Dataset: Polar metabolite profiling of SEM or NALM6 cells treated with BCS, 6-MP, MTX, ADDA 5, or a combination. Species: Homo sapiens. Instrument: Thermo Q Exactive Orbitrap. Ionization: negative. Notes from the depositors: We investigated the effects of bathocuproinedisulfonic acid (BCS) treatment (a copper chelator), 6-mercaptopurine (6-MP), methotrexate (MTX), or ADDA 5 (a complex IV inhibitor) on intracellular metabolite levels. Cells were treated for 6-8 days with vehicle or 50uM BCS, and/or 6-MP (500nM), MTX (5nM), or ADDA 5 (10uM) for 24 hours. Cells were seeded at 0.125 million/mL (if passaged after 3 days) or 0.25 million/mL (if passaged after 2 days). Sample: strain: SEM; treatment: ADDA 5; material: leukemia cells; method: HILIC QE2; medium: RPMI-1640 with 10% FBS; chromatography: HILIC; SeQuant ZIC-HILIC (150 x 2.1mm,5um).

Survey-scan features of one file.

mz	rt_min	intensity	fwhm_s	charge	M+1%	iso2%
812.548	1.76	4.4e5	12	1	59	30
98.398	1.76	4.1e5	9	-	-	-
775.555	1.76	4.1e5	9	1	65	-
857.523	1.76	3.5e5	9	1	47	-
91.022	1.76	3.1e5	105	-	-	-
534.302	1.76	2.8e5	7	1	36	-
774.541	1.76	2.4e5	10	-	-	-
913.584	1.76	2.0e5	9	1	43	-
911.569	1.76	2.0e5	7	1	55	-
98.509	1.76	2.0e5	7	-	-	-
87.619	1.76	1.7e5	9	-	-	-
462.257	1.76	1.6e5	8	-	-	-
909.553	1.76	1.5e5	7	-	-	-
859.537	1.76	1.5e5	7	1	51	-
98.396	1.76	1.4e5	7	-	-	-
654.304	1.78	1.5e6	7	1	29	5
760.518	1.79	7.0e5	12	1	45	-
742.541	1.79	5.3e5	20	-	-	-
81.046	1.79	4.6e5	29	-	-	-
434.309	1.79	2.9e5	9	1	21	-
626.273	1.79	2.8e5	6	-	-	-
282.280	1.79	2.6e5	8	-	-	-
328.286	1.79	2.0e5	6	-	-	-
738.511	1.79	2.0e5	7	-	-	-
893.578	1.79	1.6e5	6	-	-	-
284.260	1.81	5.3e5	7	1	11	-
312.291	1.81	5.1e5	7	-	-	-
473.283	1.81	1.5e5	6	-	-	-
766.544	1.81	1.8e6	20	1	45	-
750.549	1.81	9.6e5	36	1	53	18
764.527	1.81	7.5e5	26	1	53	-
722.516	1.81	6.8e5	26	1	51	-
463.265	1.81	3.4e5	7	-	-	-
744.557	1.81	3.0e5	10	1	63	-
777.566	1.81	1.5e5	9	-	-	-
325.184	1.83	1.6e6	10	-	-	-
697.295	1.83	1.4e5	7	1	64	-
846.592	1.84	1.5e6	35	1	50	-
870.591	1.84	1.3e6	32	1	49	28
265.148	1.84	9.4e5	10	1	13	-
244.009	1.84	6.9e5	13	-	-	-
844.574	1.84	6.1e5	25	1	39	-
339.200	1.84	5.1e5	10	-	-	-
819.562	1.84	4.8e5	26	-	-	-
849.610	1.84	4.2e5	42	-	-	-
856.613	1.84	3.4e5	6	-	-	-
378.818	1.84	3.1e5	3	-	-	-
806.595	1.84	2.6e5	36	-	-	-
866.560	1.84	2.6e5	19	-	-	-
410.001	1.84	2.3e5	9	-	-	-
305.977	1.84	2.1e5	7	-	-	-
261.980	1.84	1.8e5	5	-	-	-
95.980	1.84	1.5e5	107	-	-	-
689.154	1.84	1.3e5	6	-	-	-
438.991	1.85	2.2e5	10	-	-	-
792.543	1.86	1.6e6	29	1	50	24
447.135	1.86	1.3e6	12	1	24	-
868.575	1.86	1.3e6	23	1	48	-
842.560	1.86	1.0e6	25	1	57	-
281.249	1.86	8.4e5	12	-	-	-
151.982	1.86	8.2e5	6	-	-	-
297.153	1.86	6.0e5	10	1	20	-
269.248	1.86	5.6e5	13	1	19	-
379.046	1.86	5.2e5	10	-	-	-
164.019	1.86	4.0e5	12	-	-	-
456.964	1.86	4.0e5	6	-	-	-
257.990	1.86	4.0e5	12	-	-	-
894.590	1.86	3.7e5	12	-	-	-
892.575	1.86	3.6e5	7	-	-	-
326.188	1.86	3.5e5	10	-	-	-
277.975	1.86	3.3e5	7	-	-	-
768.553	1.86	2.9e5	13	-	-	-
716.527	1.86	2.8e5	16	-	-	-
268.983	1.86	2.7e5	8	-	-	-
778.566	1.86	2.5e5	14	-	-	-
242.020	1.86	2.2e5	7	-	-	-
303.016	1.86	2.2e5	12	-	-	-
299.259	1.86	1.9e5	13	-	-	-
337.022	1.86	1.9e5	10	-	-	-
231.990	1.86	1.9e5	10	-	-	-
243.011	1.86	1.6e5	9	-	-	-
336.327	1.86	1.3e5	4	-	-	-
311.169	1.88	1.2e6	9	1	18	-
305.019	1.88	9.8e5	12	-	-	-
420.033	1.88	9.3e5	10	-	-	-
388.061	1.88	3.0e5	8	-	-	-
224.003	1.88	1.9e6	12	-	-	-
259.984	1.88	1.8e6	13	-	-	-
168.967	1.88	1.6e6	12	-	-	-
227.202	1.88	1.2e6	12	-	-	-
179.018	1.88	1.0e6	12	-	-	-
818.559	1.88	8.8e5	33	-	-	-
279.160	1.88	8.2e5	9	1	19	-
848.606	1.88	8.2e5	36	-	-	-
248.080	1.88	7.6e5	9	-	-	-
94.753	1.88	7.2e5	13	-	-	-
363.979	1.88	6.2e5	13	-	-	-
150.016	1.88	6.1e5	10	-	-	-
334.001	1.88	5.2e5	13	-	-	-
422.766	1.88	5.1e5	6	-	-	-
182.029	1.88	4.0e5	10	-	-	-
341.061	1.88	4.0e5	10	-	-	-
105.752	1.88	3.9e5	12	-	-	-
321.001	1.88	3.4e5	12	-	-	-
135.031	1.88	3.2e5	14	-	-	-
288.016	1.88	3.2e5	10	-	-	-
106.996	1.88	3.2e5	9	-	-	-
229.987	1.88	3.0e5	14	-	-	-
195.013	1.88	3.0e5	12	-	-	-
860.615	1.88	2.9e5	26	-	-	-
878.977	1.88	2.8e5	13	-	-	-
295.182	1.88	2.5e5	8	-	-	-
828.579	1.88	2.4e5	28	-	-	-
297.243	1.88	2.3e5	13	-	-	-
124.995	1.88	2.3e5	12	-	-	-
698.560	1.88	2.3e5	13	-	-	-
373.991	1.88	1.9e5	4	-	-	-
325.166	1.88	1.6e5	12	-	-	-
243.036	1.88	1.5e5	6	-	-	-
245.015	1.88	1.5e5	5	-	-	-
257.010	1.88	1.4e5	7	-	-	-
279.974	1.88	1.4e5	6	-	-	-
275.007	1.88	1.3e5	5	-	-	-
290.990	1.90	7.7e5	14	-	-	-
337.012	1.90	6.3e5	12	-	-	-
318.998	1.90	4.7e5	13	-	-	-
289.024	1.90	4.3e5	7	-	-	-
251.096	1.90	3.9e5	9	-	-	-
394.006	1.90	3.1e5	12	-	-	-
426.987	1.90	2.2e5	14	-	-	-
272.039	1.90	1.3e5	6	-	-	-
408.980	1.91	1.1e6	13	1	23	43
212.003	1.91	8.8e5	13	-	-	-
763.565	1.91	8.4e5	31	-	-	-
94.114	1.91	8.1e5	12	-	-	-
391.023	1.91	6.5e5	9	-	-	-
798.252	1.91	5.7e5	10	-	-	-
225.011	1.91	5.6e5	10	-	-	-
241.218	1.91	5.2e5	13	-	-	-
135.987	1.91	5.1e5	13	-	-	-
108.004	1.91	5.0e5	12	-	-	-
815.032	1.91	4.8e5	10	-	-	-
223.029	1.91	3.9e5	3	-	-	-
316.011	1.91	3.8e5	12	-	-	-
195.140	1.91	3.5e5	12	-	-	-
94.113	1.91	3.4e5	9	-	-	-
154.986	1.91	2.7e5	16	-	-	-
832.987	1.91	2.7e5	7	-	-	-
416.947	1.91	2.7e5	13	-	-	-
258.977	1.91	2.5e5	7	-	-	-
221.155	1.91	2.4e5	10	-	-	-
168.985	1.91	2.2e5	12	-	-	-
303.233	1.91	2.2e5	10	-	-	-
275.021	1.91	1.9e5	9	-	-	-
75.009	1.91	1.8e5	6	-	-	-
282.252	1.91	1.7e5	11	-	-	-
673.485	1.91	1.5e5	19	-	-	-
308.990	1.93	4.1e5	12	-	-	-
230.995	1.93	3.6e5	10	-	-	-
482.254	1.93	3.3e5	16	2	50	-
421.037	1.93	1.7e5	6	-	-	-
255.197	1.93	1.6e5	13	-	-	-
277.144	1.93	1.5e5	12	-	-	-
124.000	1.93	1.4e6	14	-	-	-
199.171	1.93	9.6e5	12	-	-	-
277.181	1.93	8.1e5	10	1	29	-
151.982	1.93	7.3e5	7	-	-	-
185.970	1.93	6.9e5	28	-	-	-
382.997	1.93	6.6e5	10	-	-	-
379.208	1.93	6.5e5	7	-	-	-
122.992	1.93	6.1e5	16	-	-	-
309.985	1.93	5.8e5	10	-	-	-
154.997	1.93	4.6e5	6	-	-	-
378.967	1.93	4.4e5	12	-	-	-
306.967	1.93	4.4e5	10	-	-	-
110.992	1.93	4.2e5	16	-	-	-
249.186	1.93	4.1e5	6	-	-	-
379.054	1.93	3.7e5	12	-	-	-
214.001	1.93	3.1e5	10	-	-	-
845.579	1.93	2.7e5	19	-	-	-
506.978	1.93	2.7e5	19	-	-	-
154.007	1.93	2.5e5	6	-	-	-
239.060	1.93	2.4e5	10	-	-	-
226.109	1.93	2.2e5	8	-	-	-
257.240	1.93	2.0e5	10	-	-	-
338.016	1.93	2.0e5	6	-	-	-
235.171	1.93	2.0e5	9	-	-	-
226.000	1.93	1.7e5	11	-	-	-
285.271	1.93	1.6e5	4	-	-	-
243.990	1.93	1.5e5	12	-	-	-
272.231	1.93	1.3e5	5	-	-	-
278.983	1.95	3.1e5	14	-	-	-
241.181	1.95	2.8e5	10	-	-	-
257.212	1.95	1.4e5	7	-	-	-
367.985	1.95	1.3e5	8	-	-	-
274.003	1.96	1.5e6	9	-	-	-
226.009	1.96	5.2e5	12	-	-	-
239.129	1.96	5.0e5	8	-	-	-
153.993	1.96	4.7e5	6	-	-	-
352.981	1.96	4.5e5	14	-	-	-
249.150	1.96	4.3e5	11	-	-	-
193.160	1.96	3.9e5	10	-	-	-
528.273	1.96	3.5e5	13	-	-	-
223.135	1.96	3.5e5	9	-	-	-
248.582	1.96	3.3e5	7	-	-	-
236.106	1.96	3.1e5	9	-	-	-
154.964	1.96	2.7e5	13	-	-	-
227.166	1.96	2.7e5	9	-	-	-
107.992	1.96	2.7e5	12	-	-	-
349.030	1.96	2.4e5	12	-	-	-
154.049	1.96	2.4e5	10	-	-	-
295.155	1.96	2.3e5	10	-	-	-
499.100	1.96	2.2e5	6	-	-	-
253.217	1.96	2.2e5	10	-	-	-
505.969	1.96	2.1e5	7	-	-	-
181.017	1.96	2.1e5	6	-	-	-
275.013	1.96	2.0e5	16	-	-	-
195.070	1.96	1.9e5	9	-	-	-
241.145	1.96	1.8e5	16	-	-	-
225.926	1.96	1.8e5	6	-	-	-
410.995	1.96	1.5e5	6	-	-	-
485.992	1.96	1.4e5	22	-	-	-
394.965	1.97	1.7e6	3	1	19	-
257.981	1.98	9.8e5	3	-	-	-
210.041	1.98	7.2e5	25	-	-	-
393.023	1.98	6.3e5	13	-	-	-
193.008	1.98	6.0e5	13	-	-	-
269.139	1.98	5.4e5	8	-	-	-
378.806	1.98	4.7e5	5	-	-	-
332.975	1.98	4.6e5	14	-	-	-
764.568	1.98	4.5e5	31	-	-	-
209.155	1.98	4.4e5	12	-	-	-
213.187	1.98	3.8e5	12	-	-	-
271.228	1.98	3.6e5	13	-	-	-
269.212	1.98	3.4e5	13	-	-	-
233.155	1.98	3.2e5	21	-	-	-
227.018	1.98	2.7e5	4	-	-	-
243.197	1.98	2.5e5	12	-	-	-
106.996	1.98	2.4e5	7	-	-	-
251.483	1.98	2.4e5	9	-	-	-
616.474	1.98	2.4e5	5	-	-	-
253.145	1.98	2.0e5	12	-	-	-
285.207	1.98	2.0e5	5	-	-	-
226.004	1.98	1.9e5	6	-	-	-
682.015	1.98	1.8e5	6	-	-	-
892.574	1.98	1.7e5	22	-	-	-
354.102	1.98	1.7e5	10	-	-	-
265.181	1.98	1.6e5	7	-	-	-
486.940	1.98	1.4e5	4	-	-	-
349.977	2.00	1.0e6	13	-	-	-
503.973	2.00	3.5e5	12	-	-	-
425.003	2.00	9.8e5	4	-	-	-
185.156	2.00	4.7e5	14	-	-	-
213.150	2.00	2.9e5	16	-	-	-
226.030	2.00	2.8e5	4	-	-	-
229.181	2.00	2.2e5	12	-	-	-
213.079	2.00	2.1e5	25	-	-	-
334.971	2.00	2.0e5	12	-	-	-
101.061	2.00	1.7e5	16	-	-	-
252.481	2.00	1.5e5	6	-	-	-
500.278	2.00	1.5e5	6	-	-	-
299.186	2.00	1.4e5	6	-	-	-
456.974	2.02	1.5e6	12	1	19	46
639.901	2.02	3.1e5	12	1	23	-
300.045	2.02	2.7e5	29	-	-	-
171.140	2.03	1.4e6	15	-	-	-
205.160	2.03	4.3e5	29	-	-	-
270.207	2.03	3.0e5	9	-	-	-
582.342	2.03	2.2e5	13	1	38	-
856.612	2.03	2.2e5	28	-	-	-
480.310	2.03	1.6e5	13	-	-	-
776.563	2.03	1.4e5	20	-	-	-
287.223	2.03	1.3e5	10	-	-	-
551.956	2.05	2.1e5	13	-	-	-
258.008	2.05	5.6e5	24	-	-	-
584.358	2.05	4.8e5	15	1	28	-
219.176	2.05	3.6e5	54	-	-	-
286.066	2.05	3.2e5	10	1	27	-
332.985	2.05	2.7e5	10	-	-	-
378.816	2.05	2.4e5	5	-	-	-
211.135	2.05	2.1e5	22	-	-	-
124.024	2.05	2.1e5	9	-	-	-
262.064	2.05	2.0e5	10	-	-	-
93.035	2.05	1.7e5	28	-	-	-
743.545	2.05	1.6e5	26	-	-	-
376.973	2.05	1.5e5	12	-	-	-
138.003	2.08	1.2e6	13	-	-	-
140.019	2.08	3.3e5	10	-	-	-
556.327	2.08	3.0e5	13	-	-	-
379.197	2.08	2.2e5	5	-	-	-
498.289	2.08	2.1e5	10	-	-	-
166.041	2.08	2.0e5	9	-	-	-
861.618	2.08	1.9e5	15	-	-	-
330.055	2.08	1.8e5	9	-	-	-
749.537	2.08	1.8e5	19	-	-	-
181.055	2.08	1.7e5	13	-	-	-
201.114	2.08	1.6e5	9	-	-	-
360.029	2.08	1.5e5	15	-	-	-
185.113	2.08	1.4e5	26	-	-	-
437.268	2.08	1.4e5	10	-	-	-
301.011	2.10	1.3e5	9	-	-	-
289.102	2.10	2.0e6	10	-	-	-
165.042	2.10	1.9e6	12	-	-	-
332.071	2.10	9.4e5	13	1	16	-
149.011	2.10	4.9e5	10	-	-	-
229.959	2.10	2.7e5	21	-	-	-
199.135	2.10	2.3e5	15	-	-	-
757.099	2.10	2.0e5	10	-	-	-
378.812	2.10	1.8e5	8	-	-	-
215.166	2.10	1.6e5	16	-	-	-
738.510	2.10	1.4e5	9	-	-	-
229.073	2.10	1.4e5	9	-	-	-
316.040	2.12	9.2e5	13	-	-	-
269.104	2.12	7.7e5	14	1	18	-
212.013	2.12	7.6e5	10	-	-	-
221.082	2.12	4.1e5	9	-	-	-
211.098	2.12	3.0e5	12	-	-	-
800.068	2.12	2.5e5	10	-	-	-
167.039	2.12	2.5e5	16	-	-	-
401.110	2.12	2.3e5	13	-	-	-
105.020	2.12	2.2e5	26	-	-	-
591.944	2.12	1.8e5	12	-	-	-
177.093	2.12	1.7e5	16	-	-	-
167.109	2.12	1.7e5	15	-	-	-
117.036	2.12	1.6e5	9	-	-	-
318.967	2.12	1.5e5	12	-	-	-
896.606	2.12	1.4e5	16	-	-	-
376.062	2.14	7.5e5	14	-	-	-
277.083	2.15	5.2e5	19	1	15	-
290.105	2.15	3.0e5	10	-	-	-
329.126	2.15	3.0e5	12	-	-	-
214.010	2.15	2.1e5	13	-	-	-
279.044	2.15	2.1e5	15	-	-	-
854.597	2.15	1.8e5	20	-	-	-
225.150	2.15	1.8e5	9	-	-	-
311.115	2.15	1.7e5	10	-	-	-
307.112	2.15	1.6e5	11	-	-	-
448.082	2.15	1.5e5	9	-	-	-
272.050	2.17	1.7e6	13	1	14	-
334.033	2.17	8.8e5	9	1	17	6
153.014	2.17	5.5e5	12	-	-	-
304.022	2.17	2.9e5	10	-	-	-
226.182	2.17	2.2e5	29	-	-	-
448.307	2.17	1.9e5	12	1	31	-
253.044	2.17	1.4e5	8	-	-	-
802.029	2.17	1.3e5	12	-	-	-
288.045	2.19	3.3e5	16	-	-	-
344.027	2.19	2.1e5	10	-	-	-
151.011	2.20	1.6e6	12	1	6	-
284.050	2.20	1.5e6	10	1	13	7
150.003	2.20	1.1e6	18	-	-	-
770.058	2.20	1.0e6	16	1	44	23
123.016	2.20	9.7e5	13	-	-	-
152.019	2.20	7.5e5	13	-	-	-
165.032	2.20	6.3e5	10	-	-	-
299.115	2.20	3.9e5	15	1	18	-
136.024	2.20	2.5e5	12	-	-	-
137.008	2.20	2.4e5	15	-	-	-
318.056	2.20	2.1e5	16	-	-	-
214.018	2.20	1.9e5	9	-	-	-
87.009	2.20	1.6e5	25	-	-	-
267.047	2.20	1.5e5	8	-	-	-
317.043	2.20	1.5e5	12	-	-	-
693.111	2.22	4.4e5	7	1	41	12
413.064	2.22	3.8e5	9	-	-	-
389.128	2.22	1.4e5	7	-	-	-
429.087	2.22	1.3e5	10	-	-	-
197.997	2.22	6.5e5	10	-	-	-
393.981	2.22	5.4e5	9	1	13	-
366.063	2.22	3.6e5	9	1	20	-
182.039	2.22	3.5e5	12	-	-	-
322.073	2.22	2.9e5	9	1	22	-
185.119	2.22	2.4e5	18	-	-	-
170.987	2.22	2.2e5	9	-	-	-
199.994	2.22	2.2e5	9	-	-	-
240.078	2.22	1.8e5	9	-	-	-
168.985	2.22	1.7e5	15	-	-	-
184.036	2.22	1.3e5	6	-	-	-
457.053	2.24	9.3e5	10	1	23	9
129.094	2.25	1.1e6	12	1	7	-
135.031	2.25	2.9e5	18	-	-	-
297.895	2.25	1.7e5	9	-	-	-
136.042	2.25	1.7e5	13	-	-	-
255.984	2.25	1.6e5	11	-	-	-
139.024	2.25	1.6e5	12	-	-	-
534.082	2.25	1.3e5	18	-	-	-
126.906	2.25	1.3e5	10	-	-	-
224.039	2.25	1.3e5	6	-	-	-
438.991	2.27	2.7e5	14	1	17	-
323.035	2.27	3.8e5	7	-	-	-
196.008	2.27	2.0e5	9	-	-	-
184.018	2.27	1.7e5	6	-	-	-
359.172	2.27	1.6e5	9	-	-	-
312.055	2.29	4.0e5	8	1	8	-
228.161	2.30	2.0e6	6	1	12	-
295.898	2.30	5.6e5	9	-	-	-
231.975	2.30	4.4e5	6	-	-	-
149.073	2.30	3.6e5	40	-	-	-
268.065	2.30	2.8e5	12	1	24	-
267.089	2.30	1.5e5	7	-	-	-
